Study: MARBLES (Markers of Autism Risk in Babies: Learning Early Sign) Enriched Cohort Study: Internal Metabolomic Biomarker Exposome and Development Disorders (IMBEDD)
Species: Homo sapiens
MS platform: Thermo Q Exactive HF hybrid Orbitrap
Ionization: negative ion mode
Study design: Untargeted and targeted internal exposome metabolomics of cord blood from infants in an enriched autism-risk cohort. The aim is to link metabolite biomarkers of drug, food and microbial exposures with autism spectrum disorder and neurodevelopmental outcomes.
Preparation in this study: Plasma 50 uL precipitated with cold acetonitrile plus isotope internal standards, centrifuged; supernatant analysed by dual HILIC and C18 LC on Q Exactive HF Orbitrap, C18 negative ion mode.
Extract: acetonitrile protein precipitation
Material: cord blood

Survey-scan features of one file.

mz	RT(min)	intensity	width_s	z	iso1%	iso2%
533.289	2.89	8.1e4	2	-	-	-
332.174	2.89	3.0e4	4	-	-	-
154.937	2.89	2.4e4	7	-	-	-
127.015	2.89	2.3e4	6	-	-	-
285.065	2.89	2.1e5	27	-	-	-
286.065	2.89	3.5e4	18	-	-	-
113.008	2.89	3.4e4	34	-	-	-
185.119	2.89	3.3e4	26	-	-	-
119.046	2.89	2.9e4	8	-	-	-
459.252	2.90	3.4e5	3	1	24	-
436.308	2.90	5.5e4	4	-	-	-
324.907	2.90	2.5e4	3	-	-	-
647.322	2.90	5.7e4	3	1	34	-
140.955	2.90	3.4e4	9	-	-	-
187.098	2.90	3.4e4	32	-	-	-
117.167	2.90	2.7e4	6	-	-	-
315.042	2.90	2.4e4	1	-	-	-
117.189	2.91	5.9e4	4	-	-	-
412.271	2.91	3.5e4	5	-	-	-
117.169	2.91	2.6e4	2	-	-	-
94.925	2.91	2.3e4	6	-	-	-
117.231	2.91	6.7e4	2	-	-	-
443.302	2.91	4.7e4	3	-	-	-
415.216	2.91	3.0e4	4	-	-	-
463.226	2.91	5.9e4	2	-	-	-
557.290	2.91	4.1e4	3	1	32	-
346.243	2.91	3.5e4	5	-	-	-
388.253	2.92	5.5e5	3	1	22	5
604.327	2.92	2.6e5	4	1	34	-
375.218	2.92	2.1e5	4	1	26	-
628.328	2.92	8.0e4	4	1	38	-
439.226	2.92	6.7e4	3	1	31	-
299.081	2.92	6.0e4	12	-	-	-
389.234	2.92	5.5e4	4	-	-	-
446.230	2.92	5.2e4	7	-	-	-
480.287	2.92	3.4e4	3	-	-	-
117.214	2.92	2.8e4	1	-	-	-
138.020	2.92	2.7e4	3	-	-	-
623.322	2.92	2.7e4	3	-	-	-
479.338	2.92	2.4e4	5	-	-	-
156.023	2.92	2.2e4	3	-	-	-
339.201	2.92	1.7e5	4	1	23	-
483.253	2.92	8.9e4	3	1	39	-
415.226	2.92	8.0e4	2	1	24	-
145.038	2.92	3.3e4	4	-	-	-
424.248	2.92	2.6e4	5	-	-	-
509.289	2.93	5.8e5	3	1	28	5
151.061	2.93	6.3e4	69	-	-	-
117.213	2.93	3.4e4	1	-	-	-
479.284	2.93	8.8e4	3	-	-	-
180.973	2.94	2.0e5	17	-	-	-
117.210	2.94	1.7e5	2	-	-	-
382.297	2.94	5.1e4	4	-	-	-
200.174	2.94	3.6e4	27	-	-	-
435.252	2.95	3.9e5	3	1	23	4
518.289	2.95	3.8e4	3	-	-	-
481.300	2.95	3.1e4	3	-	-	-
117.209	2.95	1.6e5	4	-	-	-
326.216	2.95	1.6e5	4	1	20	-
477.269	2.95	4.8e4	3	-	-	-
372.222	2.95	2.6e4	5	-	-	-
203.129	2.95	2.3e4	7	-	-	-
660.847	2.96	7.9e4	2	1	27	54
374.246	2.96	2.2e5	4	1	31	-
236.940	2.96	5.6e4	29	-	-	-
302.912	2.96	3.7e4	26	-	-	-
232.925	2.96	3.0e4	8	-	-	-
437.241	2.97	2.4e4	3	-	-	-
180.973	2.97	2.1e5	19	-	-	-
434.267	2.97	1.9e5	4	-	-	-
117.210	2.97	1.6e5	6	-	-	-
338.270	2.97	9.7e4	3	1	26	-
436.246	2.97	4.4e4	3	-	-	-
536.945	2.97	3.4e4	4	-	-	-
141.986	2.98	1.4e5	8	-	-	-
599.321	2.98	3.2e5	3	1	32	6
157.124	2.98	1.4e5	23	-	-	-
636.352	2.98	5.7e4	17	-	-	-
485.268	2.98	5.4e4	2	-	-	-
492.181	2.98	5.0e4	4	1	32	-
96.978	2.98	3.8e4	5	-	-	-
211.134	2.98	3.8e4	7	-	-	-
468.835	2.98	2.7e4	6	-	-	-
526.352	2.98	2.3e4	4	-	-	-
391.226	2.98	2.4e5	3	1	20	-
524.300	2.98	2.3e5	3	1	27	-
117.209	2.98	1.6e5	2	-	-	-
435.270	2.98	4.1e4	3	-	-	-
246.075	2.98	2.7e4	8	-	-	-
115.921	2.98	2.7e4	8	-	-	-
220.966	2.99	6.6e4	30	-	-	-
288.953	2.99	3.0e4	14	-	-	-
106.023	2.99	2.9e4	9	-	-	-
114.990	2.99	2.8e4	7	-	-	-
235.103	3.00	4.7e5	4	1	17	-
281.108	3.00	1.1e5	4	1	18	-
606.342	3.00	8.0e4	3	1	38	-
542.289	3.00	6.0e4	3	1	37	-
317.213	3.00	3.6e4	7	-	-	-
510.284	3.00	2.5e4	6	-	-	-
199.171	3.00	2.1e5	9	-	-	-
477.323	3.00	7.3e4	4	-	-	-
117.231	3.00	7.0e4	3	-	-	-
117.189	3.00	5.4e4	4	-	-	-
534.949	3.00	4.7e4	4	-	-	-
159.103	3.00	4.5e4	49	-	-	-
410.222	3.00	2.9e4	4	-	-	-
348.222	3.00	2.8e4	3	-	-	-
540.331	3.01	1.2e5	26	-	-	-
584.358	3.01	9.4e4	4	1	38	-
302.216	3.01	7.9e4	5	1	24	-
247.066	3.01	6.9e4	4	-	-	-
431.317	3.01	4.5e4	11	-	-	-
183.103	3.01	2.6e4	24	-	-	-
117.169	3.01	2.4e4	4	-	-	-
245.067	3.01	2.3e4	4	-	-	-
431.185	3.01	5.0e4	3	-	-	-
172.106	3.01	4.7e4	64	-	-	-
478.326	3.02	2.5e4	4	-	-	-
304.927	3.02	3.3e4	17	-	-	-
473.283	3.03	9.4e4	3	1	34	-
321.211	3.03	2.1e5	2	1	15	3
142.975	3.03	1.5e5	43	-	-	-
475.198	3.03	3.2e4	9	-	-	-
381.261	3.03	3.1e4	6	-	-	-
117.220	3.03	2.5e4	4	-	-	-
117.231	3.04	6.7e4	4	-	-	-
471.333	3.04	3.6e4	3	-	-	-
231.052	3.04	3.0e4	3	-	-	-
417.242	3.04	1.0e5	3	1	20	-
119.046	3.04	2.3e4	2	-	-	-
390.269	3.05	1.2e5	3	1	32	-
352.286	3.05	3.1e4	3	-	-	-
233.087	3.05	2.3e5	4	1	21	-
473.219	3.05	1.7e5	4	1	30	-
117.208	3.05	5.9e4	2	-	-	-
96.978	3.05	3.0e4	3	-	-	-
115.077	3.05	1.2e5	73	-	-	-
155.108	3.05	5.5e4	52	-	-	-
405.287	3.05	4.1e4	18	-	-	-
117.214	3.05	3.3e4	3	-	-	-
170.945	3.05	3.1e4	15	-	-	-
145.087	3.05	2.4e4	3	-	-	-
117.236	3.05	2.3e4	4	-	-	-
117.202	3.06	2.9e4	1	-	-	-
311.136	3.06	2.6e4	13	-	-	-
380.258	3.06	1.3e5	8	-	-	-
208.935	3.06	8.4e4	24	-	-	-
372.258	3.06	7.3e4	5	1	27	-
511.305	3.06	7.2e4	2	-	-	-
327.254	3.06	7.2e4	49	1	27	-
375.231	3.06	3.6e4	2	-	-	-
449.174	3.07	3.5e4	4	1	34	-
248.961	3.07	9.6e4	27	-	-	-
196.947	3.08	9.0e4	38	-	-	-
552.367	3.08	2.2e4	4	-	-	-
197.097	3.08	9.1e4	4	-	-	-
435.251	3.08	6.9e4	4	1	31	-
122.976	3.08	5.4e4	46	-	-	-
583.382	3.08	3.3e4	17	-	-	-
448.242	3.08	2.2e4	2	-	-	-
117.189	3.09	5.8e4	3	-	-	-
491.338	3.09	5.1e4	7	1	37	-
566.348	3.09	3.2e4	10	-	-	-
296.232	3.09	2.3e4	7	-	-	-
437.268	3.09	2.3e4	3	-	-	-
117.209	3.09	1.5e5	2	-	-	-
210.932	3.09	3.3e4	22	-	-	-
332.922	3.09	3.2e4	8	-	-	-
402.287	3.09	2.6e4	4	1	24	-
343.286	3.09	2.3e4	4	-	-	-
321.244	3.09	2.0e5	9	1	26	-
117.187	3.10	4.6e4	1	-	-	-
117.228	3.10	3.1e4	1	-	-	-
117.214	3.11	2.5e4	3	-	-	-
96.978	3.11	2.7e4	8	-	-	-
214.094	3.11	2.7e4	7	-	-	-
489.278	3.12	1.8e5	2	1	23	-
157.124	3.12	1.6e5	9	1	15	-
141.986	3.12	1.4e5	7	-	-	-
235.171	3.12	8.3e4	7	-	-	-
264.935	3.12	7.7e4	20	-	-	-
424.248	3.12	5.4e4	3	-	-	-
461.250	3.12	5.2e4	3	2	49	-
655.150	3.12	4.3e4	3	-	-	-
128.005	3.12	3.0e4	23	-	-	-
558.334	3.12	2.5e4	13	-	-	-
262.976	3.12	2.3e4	6	-	-	-
433.235	3.12	2.2e4	2	-	-	-
104.954	3.12	5.0e4	25	-	-	-
352.232	3.12	3.7e4	5	-	-	-
117.209	3.12	1.6e5	2	-	-	-
117.230	3.12	6.7e4	2	-	-	-
117.189	3.12	4.7e4	1	-	-	-
541.335	3.12	3.9e4	16	-	-	-
473.349	3.13	2.7e5	3	1	26	5
117.211	3.13	4.2e4	2	-	-	-
344.999	3.13	2.8e4	21	-	-	-
528.178	3.14	3.8e4	4	1	40	-
194.989	3.15	4.3e4	37	-	-	-
